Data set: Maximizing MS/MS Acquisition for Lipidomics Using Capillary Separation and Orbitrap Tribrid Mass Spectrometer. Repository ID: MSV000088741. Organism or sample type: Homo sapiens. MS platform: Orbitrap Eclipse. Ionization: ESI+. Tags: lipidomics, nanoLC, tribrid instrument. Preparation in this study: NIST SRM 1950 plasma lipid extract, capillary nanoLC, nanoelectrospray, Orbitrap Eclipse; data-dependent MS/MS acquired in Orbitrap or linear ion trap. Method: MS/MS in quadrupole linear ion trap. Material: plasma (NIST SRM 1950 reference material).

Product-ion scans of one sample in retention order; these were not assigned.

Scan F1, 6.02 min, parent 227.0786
{"peaks": [[55.010,27],[73.033,6],[83.079,12],[90.902,100]]}

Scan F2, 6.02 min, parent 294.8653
{"peaks": [[72.993,17],[80.977,5],[90.947,100],[102.106,4],[123.099,4],[143.027,4],[158.941,25],[202.071,5],[225.017,81],[227.041,16]]}

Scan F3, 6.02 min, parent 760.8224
{"peaks": [[158.977,18],[216.924,64],[226.885,100],[285.084,7],[352.797,22],[353.209,8],[369.098,6],[380.752,10],[420.882,13],[430.857,11]]}

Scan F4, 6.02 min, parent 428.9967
{"peaks": [[73.008,26],[90.959,24],[98.976,71],[105.082,25],[167.075,22],[208.848,22],[225.135,18],[240.813,29],[292.986,22],[359.047,100]]}

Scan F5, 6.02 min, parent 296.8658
{"peaks": [[73.055,18],[80.925,30],[90.970,47],[161.005,30],[170.863,17],[225.043,38],[227.048,100],[229.038,27],[281.070,15],[282.978,14]]}

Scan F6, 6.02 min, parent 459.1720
{"peaks": [[102.051,17],[123.141,32],[158.935,15],[216.155,100],[225.001,6],[226.056,5],[246.103,75],[272.151,5],[320.100,10],[360.179,31]]}

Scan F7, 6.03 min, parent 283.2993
{"peaks": [[54.905,11],[88.034,36],[142.080,100]]}

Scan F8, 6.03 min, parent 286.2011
{"peaks": [[57.017,35],[81.007,60],[84.947,45],[91.020,59],[123.131,100],[145.033,53],[149.968,49],[226.109,31],[244.124,55],[269.941,45]]}

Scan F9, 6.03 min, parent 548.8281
{"peaks": [[90.926,28],[218.914,41],[220.975,51],[226.933,71],[239.063,41],[239.994,33],[278.859,58],[288.892,100],[346.847,30],[414.865,29]]}

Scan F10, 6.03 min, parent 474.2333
{"peaks": [[90.962,25],[102.048,25],[134.916,100],[159.004,27],[216.089,44],[227.072,19],[240.908,17],[260.214,37],[261.183,24],[271.003,72]]}

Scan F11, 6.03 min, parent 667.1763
{"peaks": [[90.878,29],[191.196,44],[200.924,40],[225.159,29],[226.960,25],[326.984,55],[354.910,27],[359.048,100],[429.104,39],[493.815,35]]}

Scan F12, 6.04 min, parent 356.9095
{"peaks": [[81.000,21],[91.052,100],[123.050,31],[143.079,50],[159.038,23],[202.107,32],[216.144,62],[220.901,74],[250.179,30],[288.886,18]]}

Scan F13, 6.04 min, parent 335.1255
{"peaks": [[80.920,74],[82.909,44],[123.041,39],[182.137,35],[199.913,100],[210.016,76],[217.903,35],[267.940,34],[285.871,41],[293.871,42]]}

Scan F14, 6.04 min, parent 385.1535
{"peaks": [[80.930,47],[134.943,54],[143.012,55],[223.032,59],[224.947,71],[227.046,100],[241.010,61],[250.899,50],[270.929,45],[301.071,55]]}

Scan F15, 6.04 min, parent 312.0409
{"peaks": [[73.034,15],[80.985,14],[90.964,32],[176.013,100],[221.203,15],[222.126,34],[225.048,7],[226.190,13],[239.126,19],[240.093,45]]}

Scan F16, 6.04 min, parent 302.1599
{"peaks": [[58.016,12],[61.951,8],[81.033,10],[99.068,14],[102.057,100],[123.097,43],[145.109,6],[161.890,6],[202.095,25],[242.996,5]]}

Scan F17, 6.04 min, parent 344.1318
{"peaks": [[80.911,15],[91.002,15],[102.082,10],[123.079,28],[144.072,36],[158.962,10],[163.932,16],[203.027,100],[220.132,13],[225.963,20]]}

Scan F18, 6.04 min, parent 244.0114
{"peaks": [[69.024,25],[84.091,49],[99.082,47],[101.069,44],[102.040,100],[115.080,31],[145.038,27],[146.085,21],[161.975,22],[188.966,28]]}

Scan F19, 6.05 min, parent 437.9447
{"peaks": [[80.924,15],[90.957,55],[123.066,13],[158.832,35],[176.005,56],[217.889,20],[222.160,14],[301.697,20],[302.201,20],[369.935,100]]}

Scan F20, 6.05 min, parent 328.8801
{"peaks": [[80.875,37],[98.967,100],[123.131,16],[134.964,72],[202.041,20],[202.999,68],[216.140,18],[220.946,19],[242.886,20],[270.883,60]]}

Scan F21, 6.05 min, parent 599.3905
{"peaks": [[84.112,11],[102.075,37],[123.124,16],[184.162,88],[216.123,82],[298.237,100],[302.218,17],[385.319,34],[467.352,9],[499.257,30]]}

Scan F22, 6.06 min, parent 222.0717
{"peaks": [[72.973,21],[73.999,11],[91.084,21],[92.064,12],[166.035,3],[202.048,3],[204.075,100]]}

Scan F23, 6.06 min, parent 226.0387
{"peaks": [[54.892,97],[69.002,5],[79.033,12],[81.032,39],[83.079,4],[95.078,4],[104.936,100],[116.972,9],[146.964,7],[209.010,5]]}

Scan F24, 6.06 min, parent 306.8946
{"peaks": [[64.914,8],[80.897,11],[91.003,100],[99.035,7],[164.050,8],[166.010,6],[171.052,89],[191.088,11],[248.940,17],[289.050,7]]}

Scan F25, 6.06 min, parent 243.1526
{"peaks": [[56.961,16],[61.993,14],[80.977,22],[85.051,12],[102.089,100],[123.088,40],[143.113,21],[145.047,11],[193.059,19],[202.055,34]]}

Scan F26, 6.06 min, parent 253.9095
{"peaks": [[81.010,14],[90.979,100],[119.854,15],[123.996,12],[181.013,11],[190.884,13],[195.243,12],[195.920,11],[225.792,15],[235.926,27]]}

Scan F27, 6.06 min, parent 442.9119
{"peaks": [[90.960,61],[148.972,15],[158.895,32],[166.928,17],[170.936,70],[221.053,56],[239.044,100],[249.010,29],[299.042,27],[306.710,23]]}

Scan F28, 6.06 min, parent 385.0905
{"peaks": [[91.041,20],[99.095,26],[102.054,37],[148.975,20],[221.052,41],[225.000,100],[227.073,18],[239.044,46],[249.010,29],[298.887,19]]}

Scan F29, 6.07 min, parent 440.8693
{"peaks": [[80.908,26],[91.003,62],[99.096,100],[158.866,62],[168.983,38],[226.920,16],[305.064,17],[322.846,16],[352.123,37],[382.982,16]]}

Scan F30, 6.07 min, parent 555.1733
{"peaks": [[90.955,42],[216.187,43],[216.933,82],[224.929,35],[227.055,47],[230.973,87],[240.961,100],[298.129,100],[298.781,54],[366.693,38]]}

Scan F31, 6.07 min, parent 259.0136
{"peaks": [[80.946,100],[82.932,10],[135.021,83],[140.910,9],[148.963,7],[203.053,7],[214.988,12],[216.919,12],[219.033,12],[243.070,15]]}

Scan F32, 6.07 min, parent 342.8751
{"peaks": [[80.995,34],[86.106,15],[91.009,33],[101.997,12],[123.113,29],[144.068,37],[163.894,13],[203.043,100],[225.901,11],[248.781,12]]}

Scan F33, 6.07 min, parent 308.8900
{"peaks": [[58.920,47],[80.945,12],[90.946,66],[105.101,100],[123.098,9],[135.015,13],[172.944,24],[240.835,39],[248.914,12],[258.940,12]]}

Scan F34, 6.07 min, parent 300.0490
{"peaks": [[81.071,11],[86.119,100],[115.060,7],[123.085,42],[143.080,14],[159.021,6],[176.043,7],[193.108,7],[202.188,13],[216.110,15]]}

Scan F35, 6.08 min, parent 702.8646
{"peaks": [[90.894,6],[158.951,17],[226.867,100],[294.880,10],[362.899,21],[430.826,7],[453.051,3]]}

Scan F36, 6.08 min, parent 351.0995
{"peaks": [[80.958,43],[101.047,34],[102.123,36],[104.969,35],[123.157,39],[193.065,31],[202.033,35],[228.071,100],[242.899,31],[283.006,28]]}

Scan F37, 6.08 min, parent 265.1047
{"peaks": [[80.936,100],[98.963,26],[102.040,59],[123.073,30],[128.880,36],[145.008,48],[158.969,32],[184.230,23],[202.068,30],[223.026,42]]}

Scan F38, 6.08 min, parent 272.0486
{"peaks": [[57.972,100],[81.050,14],[84.039,9],[115.015,7],[123.102,27],[135.985,6],[140.122,11],[164.002,21],[202.169,6],[214.021,5]]}

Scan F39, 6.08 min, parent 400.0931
{"peaks": [[56.980,6],[80.949,6],[182.942,8],[184.973,6],[212.947,5],[214.958,47],[221.085,13],[240.993,40],[259.019,100],[352.089,8]]}

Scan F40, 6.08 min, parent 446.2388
{"peaks": [[73.016,20],[90.984,24],[98.980,100],[102.020,22],[123.110,12],[149.014,13],[202.070,13],[346.181,14],[359.072,24],[360.017,64]]}

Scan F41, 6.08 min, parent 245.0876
{"peaks": [[55.007,11],[84.040,25],[84.883,14],[99.088,14],[126.069,9],[144.164,16],[145.067,39],[202.099,20],[204.069,100],[222.018,92]]}

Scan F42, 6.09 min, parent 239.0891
{"peaks": [[44.966,25],[72.954,22],[86.099,21],[91.053,78],[98.947,28],[117.010,24],[155.890,27],[173.852,22],[213.886,29],[222.107,100]]}

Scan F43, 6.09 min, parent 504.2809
{"peaks": [[102.129,39],[123.105,27],[216.044,66],[246.217,14],[289.968,18],[290.297,24],[300.012,18],[404.306,15],[468.214,17],[504.275,100]]}

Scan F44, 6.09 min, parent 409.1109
{"peaks": [[90.863,42],[123.022,17],[204.912,28],[228.961,100],[270.826,30],[271.161,43],[272.999,65],[291.046,22],[340.706,28],[348.914,18]]}

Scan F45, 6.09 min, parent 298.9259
{"peaks": [[80.910,59],[82.909,20],[90.978,51],[105.041,100],[163.003,39],[230.841,40],[240.081,39],[240.788,19],[280.956,88],[283.077,45]]}

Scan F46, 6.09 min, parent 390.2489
{"peaks": [[80.974,12],[90.964,11],[102.006,100],[122.988,32],[142.941,11],[189.219,14],[201.942,11],[246.091,16],[249.021,34],[290.069,21]]}

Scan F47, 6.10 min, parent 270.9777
{"peaks": [[80.981,11],[87.960,5],[90.990,8],[104.997,50],[117.003,8],[123.028,6],[134.979,100],[144.900,7],[220.978,12],[242.876,14]]}

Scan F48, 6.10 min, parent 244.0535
{"peaks": [[54.974,36],[83.061,61],[84.956,65],[87.042,49],[102.142,49],[103.025,27],[104.059,45],[144.093,100],[159.979,26],[164.074,34]]}

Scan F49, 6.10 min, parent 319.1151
{"peaks": [[80.872,100],[90.955,38],[98.973,63],[135.004,92],[182.904,26],[190.844,36],[191.148,19],[202.983,91],[218.952,19],[251.015,22]]}

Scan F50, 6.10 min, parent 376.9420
{"peaks": [[90.963,95],[104.976,100],[123.024,16],[135.073,17],[159.001,49],[172.934,36],[190.932,20],[193.158,15],[240.924,79],[258.850,28]]}

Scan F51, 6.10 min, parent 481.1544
{"peaks": [[80.934,50],[82.885,45],[90.996,74],[158.910,37],[208.926,44],[216.946,85],[218.992,100],[227.019,65],[230.858,33],[298.861,52]]}

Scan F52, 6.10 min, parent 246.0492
{"peaks": [[72.996,21],[85.055,17],[99.083,41],[101.004,32],[102.126,100],[115.030,28],[145.022,17],[146.023,24],[188.996,28],[203.986,21]]}

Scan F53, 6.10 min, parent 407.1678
{"peaks": [[82.979,7],[90.963,10],[134.958,79],[203.140,14],[220.891,9],[270.990,43],[292.891,10],[311.082,9],[339.074,8],[407.163,100]]}

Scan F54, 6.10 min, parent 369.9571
{"peaks": [[90.915,73],[148.963,80],[149.991,51],[167.131,55],[168.100,42],[176.063,22],[217.910,26],[282.139,23],[298.927,26],[300.054,100]]}

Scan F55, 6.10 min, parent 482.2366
{"peaks": [[83.996,12],[123.119,9],[166.061,18],[184.180,79],[184.839,6],[209.952,12],[298.153,100],[328.325,18],[345.882,9],[442.428,8]]}

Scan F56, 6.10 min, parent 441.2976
{"peaks": [[80.928,6],[99.001,35],[102.126,23],[123.102,4],[140.092,10],[184.184,8],[302.045,3],[341.094,8],[352.115,12],[441.291,100]]}

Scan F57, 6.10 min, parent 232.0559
{"peaks": [[54.989,17],[85.044,31],[85.966,21],[90.960,40],[100.075,16],[104.998,20],[149.931,24],[177.969,14],[204.055,100],[205.911,19]]}

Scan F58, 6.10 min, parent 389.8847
{"peaks": [[81.007,32],[91.028,100],[102.050,87],[123.050,44],[143.088,26],[184.838,20],[202.111,21],[225.968,35],[275.775,26],[290.149,40]]}

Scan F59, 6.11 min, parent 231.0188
{"peaks": [[64.910,100],[80.941,47],[82.877,27],[84.926,25],[105.074,80],[132.991,26],[162.933,42],[166.930,28],[171.068,26],[212.998,63]]}

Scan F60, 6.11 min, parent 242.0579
{"peaks": [[85.989,68],[101.058,9],[114.051,21],[126.058,56],[157.932,100],[159.883,42],[163.953,7],[175.904,30],[213.980,21],[216.035,84]]}

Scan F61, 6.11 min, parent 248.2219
{"peaks": [[57.024,15],[68.880,10],[88.054,14],[106.146,100],[197.808,8],[201.957,9],[204.152,31],[222.001,15],[224.968,13],[230.230,8]]}

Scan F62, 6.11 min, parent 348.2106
{"peaks": [[99.035,13],[102.028,18],[141.918,19],[163.975,11],[169.044,8],[184.182,100],[202.141,8],[207.090,9],[225.092,8],[247.929,8]]}

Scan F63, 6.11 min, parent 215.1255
{"peaks": [[54.960,12],[74.937,7],[87.020,17],[88.088,4],[99.015,100],[115.009,61],[115.974,4],[159.064,91],[159.994,7],[198.084,5]]}

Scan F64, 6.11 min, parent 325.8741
{"peaks": [[80.946,100],[90.873,83],[199.992,54],[210.017,42],[230.907,42],[242.063,41],[257.903,57],[258.921,96],[275.847,59],[297.822,71]]}

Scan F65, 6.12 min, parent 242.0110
{"peaks": [[86.036,70],[101.045,13],[114.143,21],[126.126,56],[157.897,100],[159.969,50],[164.020,11],[175.966,44],[214.107,20],[215.993,85]]}

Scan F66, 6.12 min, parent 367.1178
{"peaks": [[80.983,9],[84.984,17],[90.978,9],[104.994,10],[162.813,6],[226.029,54],[230.935,8],[243.936,100],[270.882,8],[298.940,7]]}

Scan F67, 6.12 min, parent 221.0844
{"peaks": [[72.982,32],[73.967,5],[75.015,18],[91.081,40],[92.025,6],[92.966,18],[121.079,6],[149.041,100],[205.087,37],[208.970,16]]}

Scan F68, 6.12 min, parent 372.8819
{"peaks": [[80.996,35],[91.001,100],[102.067,25],[123.129,42],[143.077,25],[158.911,30],[202.040,21],[216.195,35],[236.965,20],[287.041,22]]}

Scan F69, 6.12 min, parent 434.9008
{"peaks": [[80.978,49],[90.943,47],[99.026,55],[102.027,84],[105.039,62],[123.101,56],[202.146,100],[230.914,52],[240.921,43],[299.002,37]]}

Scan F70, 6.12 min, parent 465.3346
{"peaks": [[90.995,38],[123.145,33],[202.058,32],[216.901,46],[328.989,53],[335.208,53],[343.893,31],[360.996,36],[361.942,91],[465.339,100]]}

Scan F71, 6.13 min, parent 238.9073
{"peaks": [[58.947,6],[72.992,13],[89.016,21],[91.051,78],[95.031,7],[105.095,14],[163.039,6],[183.138,7],[196.901,6],[221.061,100]]}

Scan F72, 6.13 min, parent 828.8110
{"peaks": [[90.939,9],[216.951,49],[226.921,100],[294.709,8],[295.080,8],[352.813,45],[353.199,13],[362.940,21],[420.815,22],[678.043,9]]}

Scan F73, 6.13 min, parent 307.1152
{"peaks": [[80.917,11],[90.962,100],[98.978,11],[164.132,12],[165.034,10],[166.059,11],[170.902,92],[190.897,14],[249.060,41],[288.887,10]]}

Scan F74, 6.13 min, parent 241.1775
{"peaks": [[56.956,12],[68.997,8],[83.083,9],[90.938,21],[100.136,15],[105.041,100],[142.110,8],[158.982,8],[197.078,7],[222.969,21]]}

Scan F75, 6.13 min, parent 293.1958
{"peaks": [[56.900,39],[68.926,38],[81.010,57],[82.977,29],[86.006,100],[102.063,32],[123.089,69],[202.000,73],[216.096,79],[274.004,49]]}

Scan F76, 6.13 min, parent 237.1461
{"peaks": [[56.914,32],[58.971,36],[80.954,22],[90.901,100],[95.057,15],[107.098,19],[121.142,20],[161.139,18],[169.903,18],[219.054,19]]}

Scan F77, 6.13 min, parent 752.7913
{"peaks": [[216.898,67],[218.843,51],[226.977,100],[344.861,15],[352.849,19],[354.858,40],[369.102,18],[412.845,32],[422.789,14],[451.202,13]]}

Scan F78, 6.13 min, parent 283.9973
{"peaks": [[80.971,100],[84.107,6],[90.952,35],[99.004,5],[123.129,5],[142.015,6],[143.087,6],[144.101,6],[148.986,11],[268.915,6]]}

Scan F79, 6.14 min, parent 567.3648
{"peaks": [[84.113,16],[123.101,12],[166.126,16],[202.044,20],[245.191,6],[284.152,36],[285.267,8],[485.270,100],[485.782,7],[511.328,5]]}

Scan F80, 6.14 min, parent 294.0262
{"peaks": [[57.898,21],[80.991,38],[90.977,26],[123.130,31],[124.056,21],[164.013,100],[202.086,36],[203.192,41],[225.843,30],[226.158,19]]}

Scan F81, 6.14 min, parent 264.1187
{"peaks": [[57.963,7],[80.938,8],[102.140,12],[123.066,9],[144.100,11],[204.032,45],[221.107,7],[222.061,100],[246.018,6],[247.012,9]]}

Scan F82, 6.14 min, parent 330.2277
{"peaks": [[86.043,100],[91.024,31],[98.972,14],[102.060,48],[112.142,15],[123.057,49],[148.969,16],[190.075,12],[194.039,13],[230.193,37]]}

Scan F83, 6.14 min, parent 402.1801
{"peaks": [[91.046,32],[99.074,71],[221.063,41],[222.083,58],[224.962,71],[225.993,88],[239.089,63],[240.158,65],[296.096,100],[299.976,46]]}

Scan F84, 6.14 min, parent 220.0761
{"peaks": [[87.980,13],[95.092,28],[95.980,22],[105.063,11],[135.911,17],[136.874,11],[140.951,8],[142.064,23],[177.047,8],[202.061,100]]}

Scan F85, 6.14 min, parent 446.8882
{"peaks": [[80.900,27],[91.060,34],[107.013,45],[134.988,37],[174.926,57],[242.910,100],[270.917,34],[310.801,60],[311.162,32],[360.988,80]]}

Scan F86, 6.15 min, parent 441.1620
{"peaks": [[80.919,19],[90.870,43],[99.004,100],[102.047,50],[140.125,29],[158.837,24],[168.934,21],[304.903,19],[341.312,19],[352.039,48]]}

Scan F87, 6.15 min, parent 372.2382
{"peaks": [[102.095,40],[123.106,100],[129.089,37],[143.030,65],[158.087,69],[202.071,50],[216.160,95],[246.080,33],[265.162,39],[285.994,42]]}

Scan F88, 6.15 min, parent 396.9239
{"peaks": [[80.959,22],[82.935,11],[90.992,16],[135.002,100],[203.043,23],[242.833,11],[260.999,15],[270.913,46],[328.961,29],[346.708,10]]}

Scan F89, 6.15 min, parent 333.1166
{"peaks": [[80.927,100],[90.968,25],[128.887,25],[134.976,46],[159.073,15],[166.910,19],[196.964,45],[216.145,28],[265.015,15],[286.958,17]]}

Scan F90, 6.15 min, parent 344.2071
{"peaks": [[81.021,13],[86.051,14],[102.065,7],[123.097,21],[133.102,6],[144.044,34],[164.041,10],[202.124,7],[203.014,100],[220.135,18]]}

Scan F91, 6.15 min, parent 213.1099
{"peaks": [[54.927,40],[57.012,28],[68.989,96],[81.048,22],[83.009,40],[95.081,22],[99.125,63],[131.069,100],[141.024,31],[157.009,21]]}

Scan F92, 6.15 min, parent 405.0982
{"peaks": [[80.944,100],[82.993,37],[90.958,64],[105.060,67],[142.929,52],[158.920,35],[200.907,60],[216.876,34],[230.991,72],[268.840,48]]}

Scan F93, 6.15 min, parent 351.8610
{"peaks": [[80.977,57],[91.013,24],[99.089,100],[102.058,24],[123.159,18],[143.016,13],[184.098,13],[202.125,22],[225.919,51],[228.953,10]]}

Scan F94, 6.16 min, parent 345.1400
{"peaks": [[80.950,11],[82.951,8],[90.921,9],[102.134,9],[140.980,3],[188.973,3],[203.994,36],[222.072,100],[286.869,3],[345.140,76]]}

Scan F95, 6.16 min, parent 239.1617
{"peaks": [[44.909,50],[65.051,12],[72.976,54],[80.954,12],[89.083,45],[91.052,90],[105.055,32],[122.986,12],[133.084,13],[221.050,100]]}

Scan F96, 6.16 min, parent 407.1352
{"peaks": [[80.889,13],[82.938,11],[90.928,18],[134.978,100],[142.877,9],[203.057,22],[227.108,9],[270.881,47],[311.032,10],[338.843,12]]}

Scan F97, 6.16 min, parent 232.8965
{"peaks": [[56.994,41],[82.953,30],[84.976,30],[91.072,25],[104.911,100],[144.988,32],[173.091,35],[175.112,27],[204.933,27],[214.993,68]]}

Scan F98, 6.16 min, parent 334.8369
{"peaks": [[80.869,100],[82.887,39],[84.029,18],[91.050,55],[102.082,29],[143.018,19],[184.186,22],[198.923,28],[202.130,34],[266.934,22]]}

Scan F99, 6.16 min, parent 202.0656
{"peaks": [[43.904,6],[57.010,5],[62.000,41],[84.090,8],[85.071,8],[99.093,5],[102.101,100],[123.104,8],[145.022,10],[146.045,4]]}

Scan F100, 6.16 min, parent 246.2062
{"peaks": [[73.022,28],[84.052,60],[99.037,53],[101.046,59],[102.057,100],[115.067,35],[146.075,29],[161.951,41],[164.035,35],[204.066,51]]}

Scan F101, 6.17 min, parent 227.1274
{"peaks": [[54.957,58],[55.967,29],[59.977,17],[72.908,19],[83.021,40],[84.050,43],[90.926,100],[92.007,51],[99.026,19],[200.021,29]]}

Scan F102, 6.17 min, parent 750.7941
{"peaks": [[80.900,14],[90.919,15],[158.807,16],[216.896,100],[226.975,77],[274.923,13],[342.860,14],[352.927,26],[410.828,31],[420.817,17]]}

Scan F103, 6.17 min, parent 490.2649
{"peaks": [[91.057,9],[99.027,14],[102.051,81],[123.153,19],[188.992,11],[216.175,9],[246.096,100],[350.046,8],[390.200,25],[419.935,8]]}

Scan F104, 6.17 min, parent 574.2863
{"peaks": [[80.964,13],[158.922,24],[176.085,10],[216.095,100],[216.797,7],[297.748,6],[298.199,6],[320.256,4],[360.153,88],[386.442,5]]}

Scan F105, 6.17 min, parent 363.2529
{"peaks": [[56.952,5],[91.005,100],[148.968,18],[158.981,64],[226.971,11]]}

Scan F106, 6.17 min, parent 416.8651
{"peaks": [[80.968,66],[82.913,50],[90.974,100],[104.965,41],[144.921,54],[216.115,84],[217.134,78],[220.912,93],[280.862,67],[288.983,39]]}

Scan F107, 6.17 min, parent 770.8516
{"peaks": [[91.046,8],[158.890,13],[226.920,100],[294.682,5],[295.092,8],[362.728,18],[430.928,13],[462.702,7],[498.805,6],[567.073,5]]}

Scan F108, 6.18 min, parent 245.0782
{"peaks": [[84.019,29],[99.026,14],[102.046,14],[126.068,14],[145.022,47],[163.028,14],[202.071,20],[204.031,100],[217.001,14],[222.086,68]]}

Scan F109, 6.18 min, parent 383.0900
{"peaks": [[80.962,12],[126.013,24],[135.031,21],[189.046,8],[203.027,80],[216.054,40],[241.919,100],[246.783,8],[259.977,26],[315.018,15]]}

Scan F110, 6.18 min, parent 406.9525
{"peaks": [[80.908,17],[82.959,15],[90.905,21],[135.052,100],[202.931,22],[270.939,59],[288.995,15],[292.809,17],[310.863,14],[338.937,20]]}

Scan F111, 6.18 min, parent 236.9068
{"peaks": [[56.961,14],[58.956,28],[80.989,14],[89.032,19],[91.047,100],[107.069,17],[133.034,16],[161.002,14],[191.245,18],[219.030,27]]}

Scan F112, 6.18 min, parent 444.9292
{"peaks": [[73.017,22],[91.015,30],[104.991,24],[149.031,18],[158.907,17],[173.066,21],[240.968,36],[308.908,16],[341.014,21],[358.942,100]]}

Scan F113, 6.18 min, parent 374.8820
{"peaks": [[80.925,28],[82.970,10],[91.036,100],[158.910,32],[170.915,55],[191.113,13],[238.914,22],[249.050,38],[270.867,11],[306.822,25]]}

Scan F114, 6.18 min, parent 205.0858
{"peaks": [[72.992,7],[80.906,100],[90.955,9],[146.958,6],[148.030,6],[148.976,8],[162.972,6],[164.011,9],[165.064,7],[189.072,11]]}

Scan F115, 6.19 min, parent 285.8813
{"peaks": [[80.932,77],[84.870,45],[85.993,98],[90.971,64],[123.116,59],[144.938,46],[149.982,60],[214.088,44],[225.857,51],[243.951,100]]}

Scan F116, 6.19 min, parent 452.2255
{"peaks": [[123.099,6],[166.026,24],[247.996,7],[298.231,100],[315.744,4],[316.186,4]]}

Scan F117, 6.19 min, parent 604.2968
{"peaks": [[123.113,23],[158.900,21],[184.159,14],[216.083,74],[246.190,28],[360.112,30],[390.295,53],[464.290,23],[504.084,32],[568.427,100]]}

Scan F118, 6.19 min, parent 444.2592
{"peaks": [[70.988,11],[86.098,15],[123.073,7],[139.068,13],[185.165,24],[203.112,100],[216.043,8],[239.070,9],[240.014,7],[444.257,20]]}
